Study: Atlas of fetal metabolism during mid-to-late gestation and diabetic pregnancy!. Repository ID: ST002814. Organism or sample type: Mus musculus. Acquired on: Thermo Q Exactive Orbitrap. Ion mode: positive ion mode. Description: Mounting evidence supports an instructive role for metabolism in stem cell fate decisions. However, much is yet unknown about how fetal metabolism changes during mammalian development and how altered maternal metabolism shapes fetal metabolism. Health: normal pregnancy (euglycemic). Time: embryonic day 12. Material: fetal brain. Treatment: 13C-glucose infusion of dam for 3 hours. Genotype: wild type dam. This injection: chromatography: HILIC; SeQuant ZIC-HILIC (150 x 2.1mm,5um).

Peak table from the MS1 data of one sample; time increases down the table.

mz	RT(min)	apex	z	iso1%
230.117	1.04	3.8e3	-	-
199.096	1.04	3.6e3	-	-
268.103	1.04	3.4e3	-	-
89.071	1.09	3.9e3	-	-
211.096	1.09	3.5e3	-	-
143.070	1.09	3.4e3	-	-
212.120	1.15	6.2e3	-	-
254.149	1.15	3.7e3	-	-
226.159	1.15	3.6e3	-	-
860.613	1.42	2.2e5	-	-
527.336	1.47	2.0e5	-	-
84.061	1.47	1.8e5	-	-
89.618	1.47	1.8e5	-	-
87.511	1.47	1.7e5	-	-
84.732	1.47	1.6e5	-	-
90.066	1.47	1.4e5	-	-
702.538	1.51	2.2e5	-	-
540.446	1.51	2.1e5	-	-
754.568	1.51	1.9e5	-	-
78.279	1.51	1.7e5	-	-
72.043	1.51	1.4e5	-	-
509.279	1.51	1.4e5	-	-
304.248	1.56	2.1e5	-	-
738.506	1.56	2.1e5	-	-
280.293	1.56	2.1e5	-	-
81.618	1.56	2.0e5	-	-
149.132	1.56	1.9e5	-	-
81.617	1.56	1.8e5	-	-
422.926	1.56	1.7e5	-	-
280.329	1.56	1.7e5	-	-
141.137	1.56	1.6e5	-	-
240.232	1.61	2.1e5	-	-
375.310	1.61	2.1e5	-	-
424.362	1.61	1.9e5	-	-
224.201	1.61	1.9e5	-	-
70.820	1.61	1.8e5	-	-
357.299	1.61	1.8e5	-	-
97.100	1.61	1.6e5	-	-
149.023	1.61	1.6e5	-	-
452.321	1.61	1.5e5	-	-
577.565	1.66	2.2e5	-	-
254.247	1.66	2.2e5	-	-
485.358	1.66	2.2e5	-	-
435.394	1.66	1.7e5	-	-
428.372	1.66	1.7e5	-	-
118.065	1.66	1.6e5	-	-
336.250	1.70	2.2e5	-	-
210.185	1.70	2.1e5	-	-
272.258	1.70	2.1e5	-	-
279.231	1.70	1.8e5	-	-
135.117	1.75	1.7e5	-	-
158.154	1.75	1.5e5	-	-
274.083	1.75	1.5e5	-	-
256.218	1.75	1.4e5	-	-
105.070	1.75	1.3e5	-	-
244.191	1.80	2.1e5	-	-
172.169	1.80	2.1e5	-	-
262.201	1.80	2.0e5	-	-
215.128	1.80	1.8e5	-	-
228.195	1.80	1.5e5	-	-
343.295	1.85	2.1e5	-	-
182.154	1.85	2.0e5	-	-
468.308	1.85	2.0e5	-	-
341.326	1.85	1.8e5	-	-
453.404	1.90	1.8e5	-	-
906.594	1.90	1.8e5	-	-
228.159	1.90	1.5e5	-	-
290.195	1.95	2.2e5	-	-
218.138	1.95	2.1e5	-	-
216.159	1.95	2.0e5	-	-
171.101	1.95	1.7e5	-	-
185.128	1.95	1.0e5	-	-
202.156	2.00	2.1e5	-	-
121.101	2.00	2.0e5	-	-
139.111	2.00	1.7e5	-	-
230.139	2.00	1.6e5	-	-
141.091	2.00	1.5e5	-	-
204.123	2.00	1.4e5	-	-
280.216	2.00	1.4e5	-	-
285.133	2.00	1.3e5	-	-
383.326	2.00	1.2e5	-	-
199.148	2.00	1.2e5	-	-
124.087	2.05	1.9e5	-	-
172.116	2.05	1.8e5	-	-
194.117	2.05	1.7e5	-	-
640.586	2.05	1.7e5	-	-
219.174	2.10	6.1e4	-	-
197.093	2.15	9.8e4	-	-
125.071	2.15	8.5e4	-	-
742.536	2.15	5.7e4	-	-
340.331	2.15	5.7e4	-	-
192.069	2.20	1.8e5	-	-
304.211	2.20	1.3e5	-	-
251.048	2.20	1.1e5	-	-
206.139	2.20	1.0e5	-	-
173.128	2.26	1.8e5	-	-
156.102	2.26	1.2e5	-	-
100.076	2.26	8.1e4	-	-
314.324	2.26	6.4e4	-	-
147.055	2.26	4.9e4	-	-
